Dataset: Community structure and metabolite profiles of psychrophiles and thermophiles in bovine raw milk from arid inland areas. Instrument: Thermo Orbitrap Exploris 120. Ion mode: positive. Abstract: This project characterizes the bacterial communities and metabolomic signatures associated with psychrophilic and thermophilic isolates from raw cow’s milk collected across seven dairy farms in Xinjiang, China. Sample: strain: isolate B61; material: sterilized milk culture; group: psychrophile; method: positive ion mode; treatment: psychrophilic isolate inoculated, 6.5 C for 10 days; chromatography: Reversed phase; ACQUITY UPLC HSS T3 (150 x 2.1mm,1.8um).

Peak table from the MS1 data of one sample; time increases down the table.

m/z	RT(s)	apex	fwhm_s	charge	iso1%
345.486	248	6.4e4	18	-	-
394.518	248	4.1e4	12	-	-
296.593	248	4.1e4	4	-	-
334.730	249	2.8e5	20	-	-
446.306	249	1.1e5	15	-	-
217.070	249	9.6e4	16	-	-
690.466	249	4.6e4	13	-	-
526.334	249	4.3e4	2	2	56
182.191	249	4.2e5	5	1	13
334.479	249	3.5e5	21	-	-
238.121	249	2.9e5	2	1	12
429.236	249	1.2e5	2	2	49
469.328	249	1.2e5	2	1	29
423.276	249	9.0e4	2	2	34
351.981	249	8.3e4	13	-	-
260.103	249	6.6e4	2	-	-
268.186	250	1.2e5	18	-	-
315.615	250	7.8e4	15	-	-
483.648	250	9.4e4	7	-	-
650.396	250	5.5e4	2	2	53
405.274	250	4.9e4	11	-	-
667.951	250	2.8e5	20	-	-
362.987	250	1.4e5	23	-	-
445.289	250	7.4e4	3	2	52
298.223	250	6.5e4	4	-	-
281.196	250	5.9e4	4	-	-
548.347	250	4.8e4	2	2	62
672.409	250	4.1e4	3	2	80
578.375	250	4.9e4	2	-	-
290.792	251	1.2e5	16	-	-
460.647	251	4.4e4	8	-	-
445.637	251	2.4e5	22	3	83
668.453	251	2.3e5	19	2	44
724.967	251	9.1e4	16	-	-
321.223	251	9.0e4	3	2	40
483.982	251	6.4e4	13	3	50
570.360	251	4.6e4	3	2	61
694.422	251	4.5e4	3	2	50
173.079	251	6.9e4	38	-	-
363.489	251	6.5e4	15	-	-
645.938	252	6.3e4	17	-	-
540.364	252	6.1e4	16	-	-
467.302	252	7.8e4	3	2	66
315.816	252	7.3e4	13	-	-
725.469	252	8.1e4	14	2	61
241.204	252	6.8e4	2	-	-
228.233	253	7.9e4	3	-	-
489.315	253	8.6e4	2	2	51
614.386	253	4.1e4	2	2	57
469.328	254	2.7e5	2	1	28
324.421	254	1.2e5	15	-	-
276.590	254	6.6e4	15	-	-
540.030	254	5.9e4	18	-	-
345.737	254	5.4e4	20	-	-
125.096	254	4.9e4	4	-	-
200.521	254	3.5e5	3	3	37
273.168	254	3.0e5	5	1	11
244.216	254	1.7e5	3	2	24
251.186	254	1.6e5	6	1	16
363.238	254	1.3e5	17	-	-
689.964	254	5.6e4	12	-	-
355.188	254	4.1e4	3	-	-
511.328	255	8.1e4	3	2	62
271.152	255	4.7e4	10	-	-
214.197	255	4.3e4	2	-	-
335.232	255	5.3e4	14	-	-
262.238	255	4.6e4	2	-	-
433.773	255	4.6e4	2	-	-
533.341	255	6.8e4	3	2	51
485.359	256	6.2e4	3	1	31
555.856	256	4.7e4	2	2	44
280.191	256	4.5e4	3	-	-
555.354	257	7.1e4	3	1	29
577.368	257	6.9e4	2	2	46
313.178	257	6.4e4	3	-	-
112.018	258	2.2e5	5	-	-
425.302	258	5.9e4	2	-	-
140.068	258	5.9e4	3	-	-
179.093	258	5.8e4	5	-	-
140.082	258	4.7e4	5	-	-
262.181	258	1.2e5	3	-	-
599.381	258	6.3e4	2	2	52
174.186	259	1.8e5	2	-	-
368.245	259	6.6e4	2	-	-
299.111	259	6.3e4	2	-	-
621.394	259	4.7e4	3	2	59
109.101	259	2.8e5	3	-	-
229.141	260	4.1e4	7	-	-
113.071	261	4.8e4	4	-	-
235.173	261	4.3e4	2	-	-
228.232	261	1.5e5	3	1	15
262.238	261	4.4e5	2	1	15
455.189	261	2.4e5	2	1	23
234.134	261	4.6e4	3	-	-
317.032	261	4.2e4	3	-	-
256.060	262	7.3e4	3	-	-
182.045	262	2.7e5	3	-	-
234.207	262	9.9e4	2	-	-
168.029	262	5.5e4	3	-	-
278.233	263	4.5e4	2	-	-
306.264	263	7.6e4	2	1	26
302.021	263	4.9e4	3	-	-
284.059	263	4.8e4	3	-	-
493.651	263	4.3e4	3	3	63
302.212	264	1.3e5	2	1	19
251.186	265	9.0e4	4	1	13
197.118	266	4.5e4	9	-	-
574.287	266	4.3e4	2	-	-
358.260	266	4.9e4	2	-	-
219.138	267	1.5e5	5	1	14
185.115	267	2.6e5	3	1	10
163.133	267	8.8e4	4	-	-
179.118	267	5.2e4	2	-	-
394.095	268	1.1e5	2	1	18
261.133	269	5.2e4	3	-	-
283.116	269	1.3e5	3	1	15
198.149	269	1.0e5	3	-	-
285.554	269	4.4e4	4	3	62
344.132	269	4.5e4	3	-	-
281.186	270	4.9e4	3	-	-
322.240	270	4.7e4	2	-	-
112.018	271	2.3e5	13	-	-
901.935	271	4.4e4	5	-	-
177.128	271	8.0e4	2	-	-
221.175	272	4.1e4	4	-	-
243.157	272	1.2e5	4	-	-
447.332	273	1.4e5	2	2	51
243.207	273	5.4e4	2	-	-
901.823	273	4.7e4	3	-	-
265.189	273	4.9e4	3	-	-
309.228	273	1.1e5	4	1	19
331.210	274	9.6e4	4	-	-
529.349	274	5.0e4	4	1	34
901.600	275	4.3e4	15	-	-
230.154	275	4.2e4	2	-	-
183.078	276	3.1e5	3	1	7
155.047	276	6.0e4	3	-	-
205.060	276	4.4e4	3	-	-
220.131	277	1.5e5	2	1	12
198.149	277	8.3e4	3	-	-
182.154	277	6.6e4	5	-	-
901.712	277	5.1e4	15	-	-
244.191	278	4.1e4	4	-	-
347.428	278	5.0e4	9	-	-
292.203	279	5.9e4	2	-	-
233.079	279	4.4e4	2	-	-
405.525	279	4.3e4	2	-	-
326.122	280	4.2e5	2	1	16
196.061	280	2.6e5	2	1	8
243.157	280	2.3e5	2	1	13
285.168	280	5.7e4	3	-	-
263.186	280	4.5e4	3	-	-
219.175	280	2.0e5	2	1	20
290.269	281	5.8e4	2	-	-
157.134	281	4.3e4	2	-	-
238.121	281	4.1e5	2	1	10
260.103	281	1.2e5	2	-	-
363.166	281	4.6e4	2	-	-
380.193	281	4.2e4	2	-	-
221.115	282	4.4e4	3	-	-
383.146	282	6.8e4	2	-	-
236.230	282	6.6e4	2	2	24
471.453	282	6.5e4	2	1	31
405.274	282	4.3e4	7	-	-
423.138	282	6.3e4	3	-	-
256.191	282	4.5e4	3	-	-
178.123	283	2.3e5	2	1	12
212.165	283	2.9e5	3	1	12
112.018	283	2.7e5	9	-	-
286.238	283	1.6e5	3	2	32
230.175	283	1.4e5	2	1	14
135.081	283	4.3e4	2	-	-
252.158	284	8.7e4	3	-	-
242.176	284	6.9e4	3	-	-
264.158	284	1.1e5	3	1	13
358.148	284	8.2e4	2	1	17
187.065	285	6.1e4	7	-	-
347.231	285	1.2e5	2	1	20
340.231	285	3.3e5	2	1	26
295.173	285	2.3e5	2	1	16
325.249	285	7.8e4	2	-	-
519.409	285	4.4e4	5	2	74
279.205	286	1.1e5	2	-	-
257.223	286	1.0e5	2	-	-
332.317	286	4.1e4	6	-	-
438.322	287	4.7e4	2	-	-
262.238	287	1.7e5	2	1	14
306.265	287	6.2e4	2	-	-
286.238	287	6.2e4	2	2	31
251.734	288	2.4e5	3	2	29
216.196	288	1.5e5	2	1	12
334.296	288	1.1e5	2	1	18
294.236	288	4.5e4	3	-	-
262.217	288	1.0e5	2	1	21
238.178	288	6.4e4	2	-	-
222.147	288	2.9e5	4	1	14
200.165	288	2.2e5	5	1	13
376.203	288	6.2e4	2	1	28
306.243	289	1.6e5	2	1	21
219.175	289	8.2e4	3	-	-
264.233	289	6.4e4	2	-	-
291.144	289	5.0e4	3	-	-
313.126	290	2.5e5	2	1	14
650.808	290	6.1e4	16	-	-
542.508	290	5.3e4	13	-	-
244.228	290	1.2e5	3	1	14
622.394	290	1.0e5	3	1	38
304.285	290	7.1e4	3	-	-
583.378	290	4.8e4	3	2	76
561.364	290	4.3e4	3	2	53
221.115	291	4.2e4	5	-	-
360.294	292	1.4e5	2	1	23
113.060	292	8.5e4	3	-	-
329.169	292	1.9e5	2	1	22
125.096	292	1.1e5	3	-	-
247.155	292	9.4e4	3	-	-
274.238	292	5.5e4	3	-	-
102.034	293	3.3e5	57	-	-
234.147	294	6.5e4	4	-	-
178.100	294	5.1e4	2	-	-
228.233	294	4.1e4	4	-	-
315.178	295	5.3e4	5	-	-
346.332	295	4.1e4	3	-	-
159.117	295	6.7e4	3	-	-
270.243	295	4.5e4	2	-	-
409.307	295	4.5e4	3	-	-
437.154	296	2.8e5	2	1	22
397.161	296	2.1e5	2	1	17
415.172	296	4.7e5	2	1	23
380.263	296	4.5e5	2	1	24
237.147	296	5.9e4	6	-	-
252.215	296	8.4e4	2	3	53
377.820	297	2.7e5	3	2	46
186.185	297	6.9e4	3	2	31
302.197	297	6.3e4	3	-	-
180.175	297	1.2e5	2	1	13
288.254	297	4.8e4	3	-	-
339.137	297	4.7e4	2	-	-
140.068	297	2.0e5	14	-	-
198.186	297	1.6e5	2	1	15
181.159	297	4.9e4	2	-	-
208.170	297	4.6e4	2	-	-
245.175	298	4.3e4	3	-	-
416.353	298	8.7e4	2	1	30
444.348	298	4.9e4	3	1	36
304.285	299	7.8e4	3	1	20
345.116	299	5.0e4	3	-	-
471.220	299	4.8e4	2	1	38
300.254	299	6.7e4	3	2	32
625.256	299	6.1e4	2	1	51
355.807	300	4.6e4	3	2	34
339.157	300	7.8e4	3	1	22
353.146	301	9.5e4	3	1	24
109.101	301	5.9e4	3	-	-
255.158	301	4.2e4	5	-	-
144.139	302	1.7e5	3	-	-
207.142	302	1.4e5	2	-	-
266.248	302	4.6e4	2	-	-
381.237	302	5.9e4	5	-	-
129.070	302	5.1e4	5	-	-
228.269	303	6.8e4	2	-	-
232.191	303	6.7e4	2	-	-
478.354	304	5.0e4	2	-	-
362.327	304	4.6e5	2	1	20
301.199	304	7.8e4	4	-	-
406.353	304	9.6e4	3	-	-
450.380	304	4.6e4	3	-	-
359.255	304	4.6e4	4	-	-
216.160	305	1.4e5	2	1	10
238.142	305	1.4e5	2	-	-
376.203	305	4.9e4	2	-	-
170.118	305	4.4e4	4	-	-
214.181	305	4.5e5	5	1	14
197.154	305	4.4e4	4	-	-
341.141	306	8.0e4	3	-	-
100.011	306	4.0e5	2	-	-
310.238	306	6.5e4	2	-	-
399.163	306	5.7e4	2	-	-
243.207	306	5.2e4	3	-	-
376.812	306	5.7e4	3	2	45
190.126	306	5.0e4	2	-	-
317.280	306	4.7e4	2	-	-
341.194	306	4.2e4	3	-	-
230.175	307	4.8e4	4	-	-
235.131	307	1.8e5	4	1	12
195.138	307	1.4e5	4	1	16
213.149	307	6.3e4	4	-	-
542.674	307	6.4e4	2	-	-
173.165	307	5.6e4	3	-	-
414.337	308	7.0e4	2	-	-
312.064	308	5.8e4	3	-	-
112.520	308	5.3e4	3	-	-
296.256	308	2.5e5	3	1	18
226.253	308	1.2e5	2	-	-
378.322	308	1.1e5	3	-	-
415.202	308	7.6e4	2	-	-
125.071	308	6.1e4	35	-	-
651.008	308	5.4e4	9	-	-
451.169	308	1.6e5	2	1	22
321.037	308	4.5e4	2	-	-
429.187	309	4.7e5	3	1	23
411.177	309	1.9e5	2	1	24
299.111	309	2.2e5	3	-	-
545.371	309	4.5e4	2	-	-
315.632	309	4.3e4	6	-	-
337.199	309	1.0e5	3	-	-
301.286	309	7.7e4	2	-	-
135.044	309	5.4e4	4	-	-
277.128	309	4.4e4	3	-	-
100.012	310	4.5e5	2	-	-
195.065	310	3.0e5	3	1	15
362.594	310	5.6e4	7	-	-
315.431	310	5.3e4	5	-	-
286.959	310	4.6e4	3	-	-
451.330	310	6.3e4	2	-	-
114.017	310	5.5e4	8	-	-
133.029	310	5.3e4	5	-	-
100.513	310	5.2e4	3	-	-
290.792	310	8.3e4	1	-	-
248.163	310	5.0e4	3	-	-
384.309	310	3.2e5	3	1	26
406.353	310	2.9e5	3	1	23
112.520	310	7.6e4	2	-	-
399.163	311	2.4e5	3	1	20
428.336	311	7.6e4	2	-	-
377.181	311	7.6e4	2	-	-
209.154	311	5.3e4	20	-	-
261.131	311	5.2e4	6	-	-
401.045	311	4.2e4	1	-	-
240.196	311	1.1e5	2	-	-
258.207	311	6.2e4	3	-	-
186.222	311	3.7e5	3	1	15
560.345	311	1.9e5	2	1	31
112.520	311	8.0e4	3	-	-
394.208	311	7.9e4	2	-	-
324.421	311	5.5e4	7	-	-
213.114	311	4.5e4	8	-	-
225.149	311	4.2e4	6	-	-
299.259	312	5.3e4	67	-	-
582.327	312	4.9e4	1	-	-
300.217	312	5.7e4	3	-	-
394.288	312	5.7e4	5	-	-
360.233	312	4.7e4	2	-	-
102.536	312	4.4e4	9	-	-
196.087	312	4.1e4	1	-	-
253.180	312	4.1e4	8	-	-
224.092	312	1.9e5	4	-	-
288.263	312	1.4e5	3	-	-
330.250	312	8.4e4	1	-	-
786.602	312	4.9e4	7	-	-
288.329	312	4.3e4	2	-	-
291.299	312	8.0e4	3	-	-
354.226	312	6.5e4	3	-	-
330.752	312	6.1e4	2	-	-
163.112	313	1.5e5	3	-	-
282.222	313	4.4e4	3	-	-
195.994	313	1.8e5	94	-	-
288.176	313	1.1e5	3	-	-
267.785	313	4.9e4	2	-	-
290.792	313	4.9e4	1	-	-
391.835	314	1.5e5	3	2	53
354.266	314	9.9e4	4	-	-
261.559	314	6.4e4	3	3	65
373.221	314	4.5e4	3	-	-
315.632	314	4.3e4	2	-	-
298.200	314	4.3e4	2	-	-
200.201	314	6.2e4	4	-	-
254.248	314	7.8e4	3	-	-
235.133	314	7.5e4	3	-	-
291.108	314	7.9e4	2	-	-
330.501	314	6.3e4	7	-	-
313.090	315	2.1e5	2	-	-
306.292	315	7.9e4	3	-	-
307.097	315	5.7e4	2	-	-
112.520	315	5.4e4	2	-	-
760.583	315	4.3e4	2	-	-
213.147	315	1.1e5	2	-	-
265.179	315	6.3e4	4	-	-
423.290	315	6.1e4	2	-	-
211.189	315	4.8e4	2	-	-
302.269	315	4.3e5	3	-	-
279.178	315	3.9e5	2	1	15
365.278	315	1.2e5	4	-	-
132.531	315	5.4e4	8	-	-
759.573	315	4.3e4	3	-	-
339.346	316	5.9e4	7	-	-
394.036	316	5.7e4	5	-	-
613.183	316	5.4e4	5	-	-
672.469	316	4.6e4	4	-	-
200.238	316	3.4e5	2	1	13
240.233	316	2.7e5	2	-	-
163.076	316	9.0e4	5	-	-
696.466	316	5.8e4	4	-	-
331.191	316	1.3e5	2	-	-
258.243	316	1.2e5	3	-	-
315.431	316	7.3e4	4	-	-
699.496	316	6.3e4	8	-	-
119.014	317	2.7e5	12	-	-
310.272	317	2.6e5	2	1	31
172.170	317	1.4e5	3	-	-
